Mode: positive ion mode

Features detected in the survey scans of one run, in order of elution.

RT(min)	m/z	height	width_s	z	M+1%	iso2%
5.84	368.099	2.0e5	19	-	-	-
5.84	190.107	1.6e5	115	-	-	-
5.84	306.129	1.4e5	22	-	-	-
5.84	440.084	1.4e5	13	-	-	-
5.84	352.134	1.3e5	37	-	-	-
5.84	232.101	6.2e4	42	-	-	-
5.84	190.050	4.7e4	10	-	-	-
5.84	203.055	4.4e4	13	-	-	-
5.86	192.050	3.6e5	25	-	-	-
5.86	219.098	3.3e5	67	-	-	-
5.86	320.108	1.4e5	37	-	-	-
5.86	544.168	1.3e5	22	-	-	-
5.86	288.082	8.3e4	72	-	-	-
5.86	158.045	8.1e4	88	-	-	-
5.86	174.053	7.5e4	28	-	-	-
5.86	185.165	6.7e4	43	-	-	-
5.86	113.035	6.1e4	9	-	-	-
5.89	377.145	3.4e5	16	1	21	-
5.89	303.130	2.7e5	31	-	-	-
5.89	276.119	2.2e5	37	-	-	-
5.89	310.124	1.7e5	25	-	-	-
5.89	210.061	1.5e5	31	-	-	-
5.89	377.130	1.4e5	28	-	-	-
5.89	338.134	1.0e5	31	-	-	-
5.89	344.117	6.9e4	60	-	-	-
5.89	137.035	6.5e4	45	-	-	-
5.89	354.150	4.5e4	13	-	-	-
5.91	211.012	1.2e5	36	-	-	-
5.91	159.092	9.3e4	25	-	-	-
5.91	125.090	7.0e4	109	-	-	-
5.91	198.104	6.1e4	18	-	-	-
5.91	118.065	5.8e4	22	-	-	-
5.91	163.133	5.6e4	33	-	-	-
5.91	354.066	5.4e4	39	-	-	-
5.91	537.167	5.3e4	19	-	-	-
5.91	393.122	5.2e4	27	-	-	-
5.94	135.028	1.2e5	27	-	-	-
5.94	615.183	7.4e4	16	-	-	-
5.94	144.081	7.3e4	18	-	-	-
5.94	200.103	6.5e4	39	-	-	-
5.94	231.124	6.5e4	69	-	-	-
5.94	306.081	5.3e4	13	-	-	-
5.94	215.139	5.2e4	16	-	-	-
5.94	149.064	5.2e4	13	-	-	-
5.94	132.081	4.9e4	19	-	-	-
5.96	275.087	4.9e5	85	1	12	-
5.96	294.082	4.3e5	7	-	-	-
5.96	410.073	4.3e5	6	-	-	-
5.96	276.071	2.4e5	6	-	-	-
5.96	215.066	1.8e5	21	-	-	-
5.96	312.092	1.3e5	28	-	-	-
5.96	206.085	1.2e5	94	-	-	-
5.96	359.108	1.2e5	10	-	-	-
5.96	566.158	1.1e5	28	-	-	-
5.96	298.113	9.3e4	25	-	-	-
5.96	512.105	7.6e4	18	-	-	-
5.96	268.129	6.6e4	15	-	-	-
5.96	473.264	6.5e4	118	-	-	-
5.96	218.113	6.3e4	28	-	-	-
5.96	175.071	6.1e4	21	-	-	-
5.96	189.196	5.8e4	16	-	-	-
5.96	500.142	4.3e4	12	-	-	-
5.99	90.055	2.8e5	45	-	-	-
5.99	137.045	2.7e5	27	-	-	-
5.99	185.056	1.9e5	40	-	-	-
5.99	203.091	1.7e5	21	-	-	-
5.99	120.061	1.3e5	18	-	-	-
5.99	146.060	1.2e5	18	-	-	-
5.99	291.130	1.1e5	21	-	-	-
5.99	444.120	9.0e4	37	-	-	-
5.99	320.078	8.6e4	21	-	-	-
5.99	324.092	8.1e4	67	-	-	-
5.99	388.182	7.7e4	18	-	-	-
5.99	167.045	5.1e4	19	-	-	-
6.01	274.103	2.6e5	25	-	-	-
6.01	529.154	1.8e5	46	-	-	-
6.01	531.155	1.6e5	25	-	-	-
6.01	155.075	1.2e5	18	-	-	-
6.01	571.166	8.9e4	30	-	-	-
6.01	573.166	8.5e4	37	-	-	-
6.01	215.131	8.4e4	24	-	-	-
6.01	225.080	7.5e4	45	-	-	-
6.01	626.175	7.3e4	31	-	-	-
6.01	85.028	7.1e4	39	-	-	-
6.01	129.077	6.6e4	36	-	-	-
6.01	120.100	6.4e4	18	-	-	-
6.01	456.098	5.9e4	30	-	-	-
6.01	164.092	5.5e4	19	-	-	-
6.01	327.117	5.1e4	12	-	-	-
6.01	473.129	4.8e4	24	-	-	-
6.03	203.113	2.5e5	19	-	-	-
6.03	511.144	1.5e5	31	-	-	-
6.03	120.070	1.3e5	37	-	-	-
6.03	306.099	1.0e5	46	-	-	-
6.03	710.234	9.8e4	28	-	-	-
6.03	589.177	7.5e4	30	-	-	-
6.03	139.080	7.3e4	27	-	-	-
6.03	338.088	7.2e4	22	-	-	-
6.03	237.196	6.3e4	105	-	-	-
6.03	153.066	6.0e4	43	-	-	-
